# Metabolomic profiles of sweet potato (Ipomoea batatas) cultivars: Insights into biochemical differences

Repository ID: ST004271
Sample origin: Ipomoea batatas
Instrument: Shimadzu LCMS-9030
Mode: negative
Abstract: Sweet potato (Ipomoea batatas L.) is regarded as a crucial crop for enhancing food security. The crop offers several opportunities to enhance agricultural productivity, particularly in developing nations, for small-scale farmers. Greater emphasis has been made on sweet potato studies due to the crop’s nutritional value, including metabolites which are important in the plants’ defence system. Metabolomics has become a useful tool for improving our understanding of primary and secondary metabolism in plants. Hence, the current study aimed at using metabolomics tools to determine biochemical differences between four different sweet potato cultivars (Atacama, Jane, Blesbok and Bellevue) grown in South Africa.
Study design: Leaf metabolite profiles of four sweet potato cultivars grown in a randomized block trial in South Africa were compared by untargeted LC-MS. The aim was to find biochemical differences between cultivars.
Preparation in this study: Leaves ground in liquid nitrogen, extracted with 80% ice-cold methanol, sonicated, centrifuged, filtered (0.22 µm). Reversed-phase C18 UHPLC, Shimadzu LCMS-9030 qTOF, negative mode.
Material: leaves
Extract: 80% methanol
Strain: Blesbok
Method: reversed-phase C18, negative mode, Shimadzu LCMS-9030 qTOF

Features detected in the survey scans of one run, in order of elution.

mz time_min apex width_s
423.3099 9.45 9.7e2 6
756.5286 9.51 2.5e3 5
842.4752 9.52 1.2e3 6
537.3874 9.52 8.4e2 13
710.5234 9.52 1.2e3 6
757.5330 9.52 1.1e3 6
746.5002 9.53 1.1e3 6
979.5664 9.55 1.2e3 6
598.3975 9.57 9.1e2 7
597.3938 9.59 1.9e3 8
599.3926 9.59 8.9e2 6
549.4021 9.60 1.9e3 68
458.3756 9.65 1.6e3 53
687.4969 9.74 9.3e2 8
248.9606 9.74 8.1e2 7
525.3574 9.75 8.0e2 25
465.3052 9.76 8.8e2 18
634.4426 9.85 7.9e2 4
633.4387 9.86 1.3e3 6
661.2774 9.89 1.7e3 79
457.3329 9.90 8.4e2 7
831.5048 9.91 2.2e3 21
832.5079 9.93 1.0e3 21
537.3873 9.96 8.6e2 29
787.6155 9.97 1.1e3 11
832.6177 9.98 2.7e3 18
439.3225 9.99 2.2e3 7
786.6121 10.00 1.8e3 14
823.5923 10.00 1.1e3 15
824.5882 10.02 1.2e3 14
612.4130 10.02 3.1e3 9
833.6211 10.03 1.6e3 14
613.4084 10.03 3.1e3 8
798.5476 10.03 1.0e3 11
822.5889 10.03 2.4e3 16
920.5665 10.03 8.2e2 3
918.5640 10.04 2.2e3 14
452.2870 10.04 1.1e3 7
919.5671 10.05 1.3e3 10
478.3030 10.05 1.1e3 8
787.5123 10.05 8.4e2 11
797.5438 10.05 1.9e3 11
675.3590 10.05 8.8e2 14
477.2992 10.06 2.8e3 13
614.4112 10.06 1.2e3 8
112.9852 10.07 1.1e3 7
369.3379 10.08 7.9e2 6
985.5940 10.12 9.4e2 8
998.5721 10.13 1.3e3 6
983.7636 10.13 9.3e2 2
721.3670 10.14 8.1e2 7
983.7433 10.14 1.3e3 2
937.5823 10.15 1.9e3 8
981.7951 10.15 2.4e3 4
999.5763 10.16 9.7e2 5
975.5583 10.16 1.4e3 7
983.7823 10.18 1.1e3 2
703.3559 10.18 1.5e3 7
550.4046 10.19 7.9e2 20
982.7589 10.20 1.8e3 1
621.3069 10.20 9.5e2 9
586.3320 10.21 3.1e3 7
982.7374 10.22 9.1e2 3
946.5957 10.24 1.6e3 16
850.6199 10.24 1.9e3 16
981.7532 10.25 1.5e3 5
982.7851 10.25 1.2e3 1
537.3879 10.25 7.9e2 7
947.5975 10.26 1.2e3 6
852.6200 10.27 1.0e3 15
459.3486 10.28 1.2e3 5
446.3773 10.29 1.5e3 6
815.6471 10.30 9.4e2 19
851.6227 10.31 9.8e2 13
860.6489 10.32 2.4e3 18
759.7168 10.32 1.1e3 2
812.4639 10.34 1.8e3 14
814.6434 10.34 1.6e3 17
809.5390 10.34 1.1e3 13
802.5684 10.34 9.3e2 4
775.5346 10.34 2.0e3 14
861.6524 10.35 1.4e3 18
842.4966 10.35 1.3e3 13
816.5023 10.35 9.8e2 14
808.5366 10.35 2.0e3 13
811.5192 10.35 1.1e3 15
715.5459 10.35 9.2e2 6
830.4745 10.35 1.7e3 15
847.4969 10.35 1.1e3 13
537.3873 10.36 8.0e2 6
795.4606 10.38 8.0e2 7
761.5529 10.39 1.6e3 14
832.5049 10.39 9.0e2 3
441.3380 10.40 1.3e3 5
758.7145 10.40 1.8e3 1
748.6661 10.40 9.7e2 2
831.4802 10.42 1.4e3 2
831.4890 10.42 2.0e3 9
759.7316 10.42 1.0e3 1
827.5349 10.43 1.8e3 13
759.7104 10.43 8.9e2 1
714.5447 10.44 2.8e3 13
810.5147 10.45 2.3e3 20
759.6985 10.45 1.2e3 4
758.7289 10.46 1.5e3 4
311.2019 10.47 1.5e3 121
758.6900 10.48 1.4e3 5
818.5128 10.49 9.5e2 9
831.4937 10.49 1.6e3 3
758.6872 10.51 1.2e3 2
817.5118 10.51 1.5e3 9
415.3226 10.52 2.2e3 8
840.5043 10.52 1.1e3 20
683.4672 10.52 2.6e3 76
434.3491 10.53 1.0e3 19
684.4707 10.55 1.3e3 67
833.5196 10.55 2.0e3 50
839.5004 10.55 2.0e3 23
831.5023 10.56 1.3e3 8
809.4999 10.61 2.0e3 7
433.3459 10.62 3.3e3 25
821.5348 10.62 1.4e3 6
713.5415 10.66 1.6e3 3
714.5208 10.67 1.0e3 2
713.5131 10.69 1.4e3 3
607.3990 10.70 9.4e2 8
713.5149 10.72 1.2e3 13
339.2003 10.73 8.4e2 10
789.5184 10.76 1.3e3 7
987.6284 10.79 3.0e3 13
823.5595 10.80 9.4e2 18
687.4923 10.82 1.2e3 46
988.6326 10.85 1.9e3 12
686.4860 10.85 3.0e3 52
784.5597 10.93 1.1e3 8
383.3536 10.93 2.2e3 9
785.5600 10.96 7.8e2 5
809.5006 10.99 1.0e3 8
458.3752 11.00 7.9e2 32
821.5351 11.00 9.1e2 7
659.4672 11.01 1.1e3 22
820.5321 11.03 2.3e3 8
761.5623 11.04 8.3e2 9
984.6007 11.04 2.8e3 8
742.5488 11.04 1.8e3 9
750.5304 11.05 9.0e2 6
760.5594 11.05 1.7e3 7
985.6033 11.06 1.2e3 6
973.5687 11.06 1.1e3 8
714.5535 11.06 9.1e2 6
937.5912 11.08 7.9e2 7
134.8943 11.29 1.3e3 13
174.9559 11.33 2.2e3 18
168.8360 11.46 1.0e3 6
170.8330 11.47 1.3e3 18
172.8306 11.50 1.2e3 8
219.8457 11.50 8.2e2 9
162.8388 11.54 1.2e3 7
196.8890 11.55 9.4e2 1
160.8417 11.55 1.4e3 9
221.9469 11.59 1.3e3 14
211.9177 11.60 9.1e2 9
170.8708 11.62 1.1e3 14
326.9040 11.63 8.6e2 15
472.8341 11.63 1.2e3 19
229.8745 11.64 9.5e2 8
320.8864 11.66 1.6e3 20
196.8856 11.66 1.5e3 2
424.8187 11.66 1.0e3 9
316.8017 11.67 1.0e3 19
136.9094 11.69 1.1e3 25
322.8798 11.69 2.3e3 17
400.7758 11.69 8.3e2 9
466.8178 11.70 1.0e3 16
342.8225 11.70 1.6e3 2
406.8585 11.70 8.2e2 2
312.8524 11.71 1.4e3 17
470.8263 11.71 1.3e3 14
338.8735 11.72 1.8e3 7
476.7763 11.72 1.2e3 20
478.7908 11.73 9.2e2 13
102.9483 11.73 1.4e3 8
338.8687 11.73 2.0e3 6
252.8296 11.73 1.2e3 15
182.8968 11.73 9.6e2 14
180.8995 11.74 2.2e3 25
326.8306 11.74 2.8e3 17
328.8296 11.75 1.3e3 19
240.9109 11.75 9.1e2 26
342.8205 11.76 1.9e3 22
258.9159 11.76 1.6e3 33
310.8637 11.76 1.3e3 21
132.8675 11.76 1.2e3 26
306.8682 11.76 1.2e3 14
278.8535 11.76 9.2e2 11
335.8624 11.76 1.2e3 15
556.7235 11.76 7.9e2 13
484.8035 11.77 1.2e3 15
358.8158 11.77 8.1e2 5
396.7890 11.78 1.8e3 12
